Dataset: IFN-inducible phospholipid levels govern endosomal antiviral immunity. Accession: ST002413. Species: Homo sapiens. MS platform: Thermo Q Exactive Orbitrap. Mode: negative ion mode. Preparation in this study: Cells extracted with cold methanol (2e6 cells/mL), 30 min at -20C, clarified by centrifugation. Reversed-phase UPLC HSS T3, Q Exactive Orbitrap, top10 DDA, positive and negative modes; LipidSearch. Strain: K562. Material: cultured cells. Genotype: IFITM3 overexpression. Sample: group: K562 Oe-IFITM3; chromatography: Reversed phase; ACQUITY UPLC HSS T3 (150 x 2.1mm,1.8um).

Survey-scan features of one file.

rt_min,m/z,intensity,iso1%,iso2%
15.51,286.935,1.7e4,-,-
15.51,179.014,1.0e4,-,-
15.51,446.966,1.0e4,-,-
15.51,163.890,1.0e4,-,-
15.51,350.947,8.5e3,-,-
15.51,195.880,7.6e3,-,-
15.51,209.005,5.2e3,-,-
15.51,306.913,5.0e3,-,-
15.51,240.860,4.5e3,-,-
15.53,347.041,2.6e4,-,-
15.53,364.962,2.3e4,-,-
15.53,221.025,1.9e4,-,-
15.53,346.057,1.6e4,-,-
15.53,166.975,1.6e4,-,-
15.53,164.957,1.5e4,-,-
15.53,384.948,1.4e4,-,-
15.53,260.893,1.3e4,-,-
15.53,385.949,1.2e4,-,-
15.53,207.009,9.6e3,-,-
15.53,200.955,8.7e3,-,-
15.53,380.937,8.6e3,-,-
15.53,424.900,7.5e3,-,-
15.53,336.889,6.5e3,-,-
15.56,320.915,5.9e3,-,-
15.56,356.961,5.1e3,-,-
15.56,197.082,4.3e3,-,-
15.57,176.936,8.3e3,-,-
15.57,338.902,5.8e3,-,-
15.60,216.929,1.1e4,-,-
15.60,167.020,6.2e3,-,-
15.60,255.247,4.6e3,-,-
15.62,246.961,4.3e3,-,-
15.62,325.313,4.2e3,-,-
15.63,352.947,5.7e3,-,-
15.65,227.042,1.4e4,-,-
15.65,150.067,1.3e4,-,-
15.66,342.897,1.1e4,-,-
15.66,255.161,4.5e3,-,-
15.67,328.986,9.4e3,-,-
15.68,1281.003,5.4e3,-,-
15.69,285.934,6.2e3,-,-
15.69,255.248,4.8e3,-,-
15.69,163.040,4.7e3,-,-
15.69,345.017,4.6e3,-,-
15.70,362.856,3.9e3,-,-
15.70,269.152,5.1e3,-,-
15.70,325.313,4.3e3,-,-
15.70,315.895,4.0e3,-,-
15.71,311.170,6.2e3,-,-
15.71,270.093,4.9e3,-,-
15.71,184.098,4.7e3,-,-
15.71,434.950,4.6e3,-,-
15.71,506.903,4.4e3,-,-
15.72,270.944,7.9e3,-,-
15.72,314.970,4.4e3,-,-
15.72,339.328,4.0e3,-,-
15.74,280.237,4.3e3,-,-
15.76,214.153,4.5e3,-,-
15.76,528.969,4.3e3,-,-
15.78,462.857,4.0e3,-,-
15.80,286.975,7.2e3,-,-
15.80,265.218,3.9e3,-,-
15.81,208.109,4.4e3,-,-
15.82,367.360,4.3e3,-,-
15.83,150.067,1.6e4,-,-
15.85,410.989,5.7e3,-,-
15.85,237.187,3.8e3,-,-
15.86,270.089,4.6e3,-,-
15.86,241.120,4.4e3,-,-
15.87,271.193,4.0e3,-,-
15.88,1380.995,5.0e3,-,-
15.89,181.009,6.9e3,-,-
15.89,258.914,6.5e3,-,-
15.89,255.247,5.1e3,-,-
15.89,468.948,4.5e3,-,-
15.89,220.110,4.0e3,-,-
15.92,295.265,4.8e3,-,-
15.93,310.936,4.9e3,-,-
15.94,231.126,4.0e3,-,-
15.96,181.947,8.7e3,-,-
15.97,191.094,6.5e3,-,-
15.97,506.903,4.6e3,-,-
15.97,182.093,4.6e3,-,-
15.97,155.046,4.0e3,-,-
15.97,192.078,3.8e3,-,-
15.97,211.846,3.8e3,-,-
15.98,255.248,5.2e3,-,-
15.98,317.891,3.8e3,-,-
16.00,311.170,1.3e4,-,-
16.00,368.978,3.8e3,-,-
16.02,367.937,5.4e3,-,-
16.04,269.177,3.8e3,-,-
16.05,280.852,3.9e3,-,-
16.05,270.093,4.4e3,-,-
16.05,163.062,4.1e3,-,-
16.05,220.110,3.8e3,-,-
16.06,150.067,2.0e4,-,-
16.06,210.067,5.0e3,-,-
16.06,207.114,3.9e3,-,-
16.08,268.237,4.1e3,-,-
